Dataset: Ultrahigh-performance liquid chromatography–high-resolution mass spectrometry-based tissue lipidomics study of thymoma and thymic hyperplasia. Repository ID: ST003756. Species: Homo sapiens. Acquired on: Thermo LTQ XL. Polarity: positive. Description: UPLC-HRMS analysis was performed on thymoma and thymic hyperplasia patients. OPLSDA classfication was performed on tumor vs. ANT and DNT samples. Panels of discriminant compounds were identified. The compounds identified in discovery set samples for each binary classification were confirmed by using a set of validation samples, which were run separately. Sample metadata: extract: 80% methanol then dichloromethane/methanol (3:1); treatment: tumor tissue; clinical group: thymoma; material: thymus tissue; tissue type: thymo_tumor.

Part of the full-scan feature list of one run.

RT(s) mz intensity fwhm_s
76 371.325 3.3e4 7
76 283.288 2.8e4 6
76 140.889 2.6e4 7
76 133.060 1.6e4 4
76 274.269 1.5e4 10
77 397.341 8.5e4 7
77 105.042 6.7e4 10
77 1005.683 5.7e4 4
77 601.503 4.4e4 8
77 196.755 4.2e4 6
77 327.336 3.1e4 14
77 310.310 3.0e4 7
77 198.643 2.4e4 5
77 102.054 1.8e4 15
77 1006.704 1.7e4 7
77 391.305 1.6e4 6
77 665.574 1.5e4 11
77 134.044 8.3e4 10
77 563.597 4.2e4 7
77 130.049 3.2e4 8
77 429.256 1.8e4 5
78 963.635 6.3e4 6
78 196.753 3.7e4 11
78 282.301 2.3e4 10
78 464.309 2.2e4 4
78 282.256 2.1e4 11
78 282.258 1.9e4 5
78 198.638 1.8e4 11
79 415.351 2.9e4 6
79 340.393 2.7e4 4
79 534.352 2.7e4 11
79 989.651 2.2e4 6
79 758.461 1.7e4 6
80 520.277 2.0e4 7
80 707.498 1.9e4 5
80 482.307 1.7e4 8
81 651.546 5.0e4 4
81 369.310 4.3e4 5
81 983.605 3.7e4 9
81 307.274 1.9e4 5
82 240.268 2.3e4 5
82 429.366 1.6e4 5
83 589.563 3.7e4 10
84 526.291 1.7e5 8
84 175.001 4.2e4 11
85 296.294 5.8e4 10
85 308.294 4.4e4 8
86 396.291 2.4e4 7
86 295.274 1.9e4 8
86 560.368 1.9e4 7
87 551.548 1.7e4 6
88 426.466 1.5e5 6
88 510.390 1.4e5 7
88 391.403 1.8e4 5
88 262.253 1.7e4 7
88 282.272 1.7e4 8
89 586.384 1.6e4 6
89 146.117 1.5e4 21
90 460.267 2.5e4 19
91 482.418 6.8e4 7
91 747.529 1.5e4 8
93 725.518 2.3e4 8
94 130.158 2.3e4 21
94 656.527 1.6e4 7
95 356.326 5.9e4 6
95 703.505 2.3e4 7
95 172.133 1.9e4 85
96 429.312 1.9e4 6
97 382.342 5.7e4 6
97 681.492 3.5e4 6
98 116.143 2.1e4 16
98 455.328 2.0e4 7
99 237.091 6.5e4 18
99 145.169 5.9e4 17
99 115.122 2.2e4 9
99 113.107 2.1e4 15
99 125.107 1.7e4 15
99 328.320 1.6e4 7
99 612.501 1.6e4 6
100 177.033 5.5e4 18
100 659.479 4.8e4 7
100 117.138 4.5e4 19
100 103.122 2.6e4 14
101 637.466 5.2e4 6
101 167.012 2.1e4 13
102 100.111 1.5e4 17
103 311.305 6.9e4 6
103 615.453 4.1e4 6
104 358.276 4.7e4 6
104 370.276 1.9e4 9
104 592.586 1.5e4 6
105 344.261 1.1e5 7
105 112.086 1.1e5 8
105 355.331 9.9e4 5
107 306.276 9.8e4 7
107 615.578 5.1e4 7
108 301.321 1.3e5 10
108 348.265 1.3e5 7
108 536.369 1.0e5 7
108 566.559 3.2e4 6
